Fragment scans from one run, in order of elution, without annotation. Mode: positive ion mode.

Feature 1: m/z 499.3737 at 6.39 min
ms2 <- data.frame(moz = c(499.379, 467.348, 481.373, 468.440, 413.156, 463.967, 149.055, 166.098, 471.197, 167.035, 472.126, 466.342),
  i = c(100, 40, 14, 11, 10, 7, 7, 7, 6, 6, 6, 3))

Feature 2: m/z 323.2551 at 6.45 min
ms2 <- data.frame(moz = c(323.253, 105.072, 283.199, 295.165, 175.148, 215.039, 252.109),
  i = c(100, 10, 8, 7, 6, 5, 3))

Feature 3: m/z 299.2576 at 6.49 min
ms2 <- data.frame(moz = c(299.261, 95.087, 253.164, 191.107, 243.135, 179.088, 99.078, 149.136, 123.114, 215.181, 217.116, 93.065, 151.111, 109.102, 221.216, 239.137, 181.163, 125.127, 263.243, 271.152, 239.097, 135.115),
  i = c(100, 51, 37, 33, 33, 23, 21, 20, 18, 17, 17, 15, 15, 14, 14, 14, 14, 13, 13, 13, 12, 11))

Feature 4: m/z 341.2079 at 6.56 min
ms2 <- data.frame(moz = c(295.258, 338.710),
  i = c(100, 95))

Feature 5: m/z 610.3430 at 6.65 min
ms2 <- data.frame(moz = c(610.349, 446.208, 592.276),
  i = c(100, 13, 7))

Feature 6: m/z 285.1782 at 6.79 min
ms2 <- data.frame(moz = c(243.137, 175.076, 191.116, 187.081, 267.170, 181.064, 223.109, 181.104, 203.108, 217.116, 229.118, 129.065),
  i = c(100, 86, 66, 50, 50, 41, 40, 39, 37, 34, 33, 19))

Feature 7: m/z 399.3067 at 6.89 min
ms2 <- data.frame(moz = c(299.204, 95.084, 103.049, 243.141, 185.093, 203.111, 161.128, 177.021, 245.104, 185.188),
  i = c(100, 27, 24, 24, 18, 18, 16, 15, 10, 5))

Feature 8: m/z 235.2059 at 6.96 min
ms2 <- data.frame(moz = c(235.208, 217.195, 161.141, 190.101, 218.201, 133.100, 95.082, 179.138, 189.159),
  i = c(100, 33, 18, 16, 14, 11, 9, 8, 5))

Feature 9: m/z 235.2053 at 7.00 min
ms2 <- data.frame(moz = c(235.202, 217.192, 133.100, 149.134, 153.127, 135.110),
  i = c(100, 55, 43, 28, 19, 12))

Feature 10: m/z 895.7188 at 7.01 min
ms2 <- data.frame(moz = c(439.359, 458.370, 189.161, 457.360, 109.100, 283.242, 247.172, 809.207),
  i = c(100, 33, 20, 19, 12, 11, 9, 3))

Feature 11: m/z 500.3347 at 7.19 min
ms2 <- data.frame(moz = c(331.188, 285.182, 168.093, 267.169, 239.180, 330.799, 243.140, 243.162, 255.136, 331.233, 204.126, 333.926, 200.076, 331.801, 331.754),
  i = c(100, 77, 23, 23, 21, 18, 17, 17, 13, 12, 12, 8, 7, 6, 4))

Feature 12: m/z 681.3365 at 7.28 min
ms2 <- data.frame(moz = c(681.333, 351.155, 308.185, 308.160, 197.098, 306.724, 474.803, 307.159, 353.128, 353.207),
  i = c(100, 17, 6, 6, 5, 5, 4, 4, 4, 4))

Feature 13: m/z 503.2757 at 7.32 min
ms2 <- data.frame(moz = c(353.164, 307.161, 341.113, 500.313),
  i = c(100, 91, 39, 6))

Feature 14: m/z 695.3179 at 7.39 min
ms2 <- data.frame(moz = c(695.315, 307.173, 270.903, 319.742, 310.150, 134.992),
  i = c(100, 43, 9, 6, 4, 3))

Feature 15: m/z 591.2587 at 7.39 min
ms2 <- data.frame(moz = c(591.257, 444.228, 487.253, 531.246, 393.310, 262.144, 402.195, 416.209, 443.210, 461.197, 216.938, 457.227, 474.198, 572.910, 473.194, 489.220, 532.893, 532.255, 495.333, 533.775, 457.197, 531.041),
  i = c(100, 12, 10, 7, 4, 4, 4, 3, 3, 3, 3, 3, 3, 3, 3, 2, 2, 2, 2, 1, 1, 1))

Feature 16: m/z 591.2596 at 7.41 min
ms2 <- data.frame(moz = c(591.261, 531.243, 208.139, 349.262, 358.112, 375.172, 398.147, 419.224, 461.360, 490.149, 489.225, 533.270, 404.195, 459.245, 532.247, 428.330, 533.229, 460.216, 504.254, 428.268, 428.083),
  i = c(100, 22, 20, 19, 19, 17, 17, 17, 16, 16, 15, 14, 12, 12, 12, 11, 10, 8, 7, 7, 3))

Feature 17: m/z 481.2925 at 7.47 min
ms2 <- data.frame(moz = c(481.291, 167.106, 309.180, 326.180, 234.119, 435.282, 477.455, 312.100, 435.316),
  i = c(100, 23, 16, 3, 2, 2, 2, 1, 1))

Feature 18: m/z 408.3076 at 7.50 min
ms2 <- data.frame(moz = c(250.177, 236.162, 221.169, 266.174, 206.147, 250.211, 81.018, 362.309, 406.293, 222.180, 194.113, 178.121, 150.093, 164.097, 270.236, 193.108, 136.036, 253.149, 311.271, 109.011, 138.049, 173.125),
  i = c(100, 54, 32, 28, 26, 23, 22, 22, 15, 14, 13, 13, 11, 11, 10, 9, 8, 8, 8, 7, 7, 7))

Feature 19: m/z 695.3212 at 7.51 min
ms2 <- data.frame(moz = c(312.194, 309.170),
  i = c(100, 46))

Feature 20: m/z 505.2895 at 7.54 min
ms2 <- data.frame(moz = c(505.294, 307.175, 459.282, 469.732, 354.183, 181.104, 479.785, 463.137, 355.194, 369.169),
  i = c(100, 22, 21, 9, 8, 7, 7, 6, 5, 5))

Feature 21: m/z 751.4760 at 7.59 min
ms2 <- data.frame(moz = c(751.480, 587.429, 625.545, 483.371, 740.969),
  i = c(100, 13, 7, 6, 2))

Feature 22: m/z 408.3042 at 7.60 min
ms2 <- data.frame(moz = c(250.176, 236.162, 81.021, 220.170, 178.120, 249.173, 206.157, 122.056, 362.294, 250.226, 192.137, 221.168, 108.033, 294.170, 187.151, 264.210, 367.151, 267.179, 266.171, 109.102, 253.161, 152.070),
  i = c(100, 98, 51, 45, 36, 31, 29, 29, 27, 26, 24, 21, 20, 20, 19, 16, 16, 16, 15, 14, 14, 12))

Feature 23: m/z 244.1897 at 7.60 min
ms2 <- data.frame(moz = c(181.157, 226.184, 163.146, 198.184, 123.115, 209.155, 95.094, 99.079, 83.084, 97.099, 121.104, 214.176, 111.119, 114.123, 208.164, 149.145, 131.085, 205.109, 227.159, 163.966, 199.009),
  i = c(100, 96, 48, 35, 33, 32, 22, 21, 18, 15, 14, 13, 12, 12, 12, 11, 10, 10, 10, 5, 4))

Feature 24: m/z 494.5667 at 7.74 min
ms2 <- data.frame(moz = c(494.560, 226.079, 450.142),
  i = c(100, 17, 6))

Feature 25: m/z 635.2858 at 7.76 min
ms2 <- data.frame(moz = c(635.284, 575.265, 519.201, 417.173, 475.208, 547.263, 547.233, 519.230, 576.276, 474.196, 579.308, 607.294, 474.241, 461.197, 577.262, 405.210, 435.174, 445.188, 574.276, 419.175, 358.115, 505.244),
  i = c(100, 52, 15, 13, 12, 9, 8, 8, 7, 7, 7, 7, 6, 5, 5, 5, 5, 5, 5, 4, 4, 4))

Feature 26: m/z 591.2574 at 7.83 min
ms2 <- data.frame(moz = c(591.262, 531.244, 429.204, 559.220, 460.234, 503.226, 427.317, 358.118, 403.187, 461.188, 486.221, 431.189, 476.234, 405.206, 459.247, 500.229, 398.138, 532.250, 431.238, 418.226, 483.174, 384.138),
  i = c(100, 13, 12, 12, 11, 8, 8, 8, 7, 7, 7, 6, 6, 6, 6, 6, 5, 5, 5, 5, 5, 5))

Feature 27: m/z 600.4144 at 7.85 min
ms2 <- data.frame(moz = c(600.411, 520.354, 221.152, 201.127, 247.168, 440.283, 259.167, 175.134, 123.083, 304.181, 165.088, 427.288, 420.368, 168.095, 521.372, 125.058, 173.130, 160.968, 186.138, 340.248, 269.188, 299.198),
  i = c(100, 88, 50, 47, 39, 38, 31, 27, 25, 24, 22, 21, 21, 19, 18, 18, 18, 17, 17, 17, 17, 17))

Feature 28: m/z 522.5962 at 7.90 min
ms2 <- data.frame(moz = c(522.600, 420.265, 516.833),
  i = c(100, 13, 3))

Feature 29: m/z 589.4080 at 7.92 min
ms2 <- data.frame(moz = c(589.413, 177.055, 145.032, 195.068, 587.474, 585.255),
  i = c(100, 100, 23, 15, 9, 8))

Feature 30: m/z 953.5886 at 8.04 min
ms2 <- data.frame(moz = c(353.168, 489.291, 307.160, 333.185, 489.369, 953.590, 306.258, 473.176, 487.352, 490.323, 710.715, 162.896),
  i = c(100, 83, 37, 29, 24, 23, 22, 21, 18, 12, 7, 4))

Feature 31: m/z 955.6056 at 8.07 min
ms2 <- data.frame(moz = c(353.172, 489.294, 955.594, 307.166, 490.314, 371.185, 352.281, 490.372, 353.229, 235.755, 820.493, 683.350, 301.165),
  i = c(100, 86, 18, 17, 17, 8, 6, 6, 5, 4, 4, 3, 2))

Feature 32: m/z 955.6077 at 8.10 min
ms2 <- data.frame(moz = c(353.173, 489.294, 307.168, 955.611, 354.170, 354.156, 507.312, 355.175, 352.946, 490.298, 330.784, 308.175, 347.359, 819.481, 593.141),
  i = c(100, 90, 38, 31, 16, 12, 11, 7, 5, 5, 5, 4, 3, 3, 3))

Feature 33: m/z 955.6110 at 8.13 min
ms2 <- data.frame(moz = c(353.169, 354.168, 378.266, 307.174, 350.664, 489.295, 490.311, 490.280, 353.664, 946.727, 490.386),
  i = c(100, 15, 14, 11, 11, 11, 9, 8, 6, 4, 3))

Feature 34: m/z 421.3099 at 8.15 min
ms2 <- data.frame(moz = c(285.186, 183.094, 201.124, 205.121, 242.128, 379.287, 187.070, 97.101, 165.096, 199.068, 205.027, 233.098),
  i = c(100, 43, 40, 39, 32, 32, 31, 24, 23, 22, 13, 11))

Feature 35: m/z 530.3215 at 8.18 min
ms2 <- data.frame(moz = c(353.169, 489.292, 307.166, 490.303, 373.186, 394.220, 325.175, 513.305, 524.777, 352.091, 353.248, 352.811),
  i = c(100, 89, 58, 25, 10, 8, 8, 7, 7, 4, 3, 2))

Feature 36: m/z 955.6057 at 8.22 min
ms2 <- data.frame(moz = c(353.173, 354.174, 955.601, 371.181, 490.304, 371.220, 489.288, 307.163, 489.329, 353.230, 363.901, 370.258, 508.296),
  i = c(100, 30, 12, 9, 7, 7, 4, 4, 3, 3, 3, 3, 2))

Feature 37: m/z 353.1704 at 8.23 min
ms2 <- data.frame(moz = c(353.172, 308.171),
  i = c(100, 11))

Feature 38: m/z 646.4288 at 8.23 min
ms2 <- data.frame(moz = c(646.425, 414.272, 218.151, 476.503, 476.004),
  i = c(100, 15, 13, 4, 3))

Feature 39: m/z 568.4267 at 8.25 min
ms2 <- data.frame(moz = c(568.426, 157.098, 476.370, 185.133, 211.141, 172.122, 235.147, 173.138, 213.164, 237.165, 430.321, 195.116, 241.194, 209.149, 338.261, 175.153, 182.103, 108.095, 109.102, 221.136, 197.145, 106.075),
  i = c(100, 13, 12, 11, 11, 10, 10, 9, 9, 8, 8, 8, 7, 7, 7, 6, 6, 6, 6, 6, 6, 6))

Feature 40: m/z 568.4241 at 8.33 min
ms2 <- data.frame(moz = c(568.429, 476.377, 209.134, 175.150, 338.263, 95.088, 324.269, 201.172, 193.092, 195.125, 333.226, 197.129, 237.152, 171.119, 161.130, 193.152, 309.209, 133.098, 135.117, 451.519, 199.981, 215.109),
  i = c(100, 17, 14, 12, 10, 9, 9, 9, 8, 8, 7, 7, 7, 7, 6, 6, 6, 6, 6, 6, 6, 6))

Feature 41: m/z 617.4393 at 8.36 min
ms2 <- data.frame(moz = c(177.055, 617.445, 167.936, 195.063),
  i = c(100, 62, 13, 6))

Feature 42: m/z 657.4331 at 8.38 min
ms2 <- data.frame(moz = c(657.429, 354.169),
  i = c(100, 15))

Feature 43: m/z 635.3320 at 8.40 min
ms2 <- data.frame(moz = c(635.336, 307.165, 552.080, 438.352),
  i = c(100, 27, 7, 5))

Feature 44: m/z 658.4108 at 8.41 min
ms2 <- data.frame(moz = c(285.188, 243.139, 284.173, 207.970, 613.336, 169.066, 255.959, 189.055, 469.276, 613.370, 654.560, 346.252, 164.943, 323.207, 576.551, 301.176, 329.178),
  i = c(100, 52, 20, 19, 19, 17, 17, 17, 16, 14, 14, 14, 12, 10, 10, 9, 9))

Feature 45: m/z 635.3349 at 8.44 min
ms2 <- data.frame(moz = c(177.052, 635.334, 145.025, 445.192),
  i = c(100, 67, 13, 11))

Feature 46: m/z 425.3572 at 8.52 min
ms2 <- data.frame(moz = c(425.363, 173.133, 295.227, 257.226),
  i = c(100, 11, 11, 11))

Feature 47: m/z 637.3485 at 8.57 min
ms2 <- data.frame(moz = c(637.353, 307.165, 353.181, 307.687, 139.926, 310.143),
  i = c(100, 57, 52, 5, 4, 2))

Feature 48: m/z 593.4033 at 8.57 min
ms2 <- data.frame(moz = c(593.396, 593.433, 592.600, 593.568),
  i = c(100, 29, 11, 5))

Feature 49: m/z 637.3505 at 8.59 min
ms2 <- data.frame(moz = c(637.353, 353.171, 307.169, 371.174, 306.151, 308.206, 307.348, 291.139, 308.178, 629.571, 280.106, 353.368, 501.222, 601.406, 309.894, 353.245, 354.296, 355.097),
  i = c(100, 27, 25, 11, 5, 4, 4, 3, 3, 3, 3, 3, 2, 2, 2, 2, 1, 1))

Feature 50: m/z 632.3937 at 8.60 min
ms2 <- data.frame(moz = c(615.363, 284.177, 343.188, 285.183, 569.366, 616.376, 331.196, 269.147, 176.078, 217.125, 283.167, 201.050, 215.117, 166.099, 356.203, 213.090, 273.189, 313.182, 228.108, 569.314, 303.198, 570.367),
  i = c(100, 65, 58, 56, 48, 37, 29, 24, 14, 12, 12, 11, 10, 9, 9, 7, 7, 7, 6, 6, 6, 4))

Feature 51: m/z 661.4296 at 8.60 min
ms2 <- data.frame(moz = c(285.175, 616.368, 286.184, 229.133, 285.213, 233.150, 376.297, 214.092, 228.111, 176.109, 186.098, 343.181, 269.143, 187.149, 344.202, 615.404, 570.377, 283.169, 284.180, 257.150, 388.123, 332.193),
  i = c(100, 67, 58, 44, 35, 34, 31, 31, 31, 29, 29, 29, 28, 27, 26, 24, 24, 23, 21, 17, 17, 16))

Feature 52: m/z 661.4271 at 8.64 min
ms2 <- data.frame(moz = c(661.424, 274.178, 344.190, 570.371, 550.315, 286.190, 371.250),
  i = c(100, 22, 22, 19, 17, 17, 4))

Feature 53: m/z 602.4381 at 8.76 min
ms2 <- data.frame(moz = c(490.297, 284.163, 75.963),
  i = c(100, 29, 11))

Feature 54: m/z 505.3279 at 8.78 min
ms2 <- data.frame(moz = c(369.206, 505.329, 247.960, 323.192),
  i = c(100, 16, 15, 4))

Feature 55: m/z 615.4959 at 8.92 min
ms2 <- data.frame(moz = c(241.191, 349.320, 137.095, 339.335, 375.293, 343.301),
  i = c(100, 91, 89, 85, 73, 69))

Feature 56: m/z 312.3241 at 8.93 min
ms2 <- data.frame(moz = c(312.326, 215.169, 103.654, 258.359),
  i = c(100, 18, 17, 11))

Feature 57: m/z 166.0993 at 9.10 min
ms2 <- data.frame(moz = c(166.098, 124.087, 125.073, 149.066, 93.940, 84.040, 107.048, 120.076, 123.927, 147.925),
  i = c(100, 56, 8, 5, 4, 3, 2, 2, 2, 2))

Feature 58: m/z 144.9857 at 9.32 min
ms2 <- data.frame(moz = c(121.966, 103.955, 131.961, 116.963, 123.989),
  i = c(100, 19, 18, 3, 2))

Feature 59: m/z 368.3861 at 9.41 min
ms2 <- data.frame(moz = c(368.388, 172.166, 242.248, 323.270, 327.221, 327.919),
  i = c(100, 10, 10, 8, 7, 5))

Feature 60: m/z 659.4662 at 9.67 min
ms2 <- data.frame(moz = c(659.458, 275.200, 383.270, 331.251, 163.054, 617.937),
  i = c(100, 56, 18, 17, 15, 4))

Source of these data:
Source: Rosmarinus officinalis
Acquired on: Maxis II qTOF
Material: leaf
Method: Maxis II qTOF
Setting: plant zone 2
Project: Rosmarinus officinalis - Rosemary plant - 3D molecular cartography
Tags: Rosmary, 3d molecular cartography
